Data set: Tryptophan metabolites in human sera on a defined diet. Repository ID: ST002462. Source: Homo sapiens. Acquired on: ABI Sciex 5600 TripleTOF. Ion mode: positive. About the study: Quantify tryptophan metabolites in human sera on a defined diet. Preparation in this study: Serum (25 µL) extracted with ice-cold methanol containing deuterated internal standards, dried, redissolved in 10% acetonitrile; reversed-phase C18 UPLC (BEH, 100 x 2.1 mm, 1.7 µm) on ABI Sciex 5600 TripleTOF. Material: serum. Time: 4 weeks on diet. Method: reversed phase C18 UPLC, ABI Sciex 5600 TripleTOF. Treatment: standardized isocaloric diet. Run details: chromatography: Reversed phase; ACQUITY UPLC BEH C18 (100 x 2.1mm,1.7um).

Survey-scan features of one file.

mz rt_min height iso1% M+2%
183.154 8.20 1.4e2 - -
234.007 8.20 1.1e2 - -
85.948 8.20 7.4e1 - -
213.132 8.28 3.1e2 - -
281.168 8.28 3.1e2 - -
201.132 8.28 1.9e2 - -
110.018 8.28 1.0e2 - -
101.068 8.28 4.8e1 - -
197.136 8.32 4.0e2 - -
449.323 8.32 2.9e2 - -
450.329 8.32 1.5e2 - -
195.157 8.32 7.1e1 - -
182.980 8.32 6.3e1 - -
135.957 8.32 5.8e1 - -
139.124 8.36 1.0e3 - -
121.111 8.36 2.5e2 - -
295.186 8.36 1.8e2 - -
193.105 8.36 9.0e1 - -
256.218 8.40 5.1e2 - -
80.055 8.40 3.9e2 - -
238.206 8.40 3.6e2 - -
266.201 8.40 2.7e2 - -
257.219 8.40 2.6e2 - -
191.125 8.40 2.4e2 - -
209.139 8.40 2.3e2 - -
221.177 8.40 1.9e2 - -
253.171 8.40 1.6e2 - -
427.338 8.40 1.5e2 - -
301.281 8.40 1.1e2 - -
102.099 8.40 7.0e1 - -
122.107 8.47 4.7e2 - -
284.217 8.47 2.4e2 - -
255.151 8.47 2.4e2 - -
413.314 8.47 9.9e1 - -
161.112 8.47 6.7e1 - -
67.031 8.47 6.6e1 - -
175.993 8.47 6.4e1 - -
144.079 8.47 5.8e1 - -
251.152 8.51 6.4e2 - -
220.135 8.51 4.3e2 - -
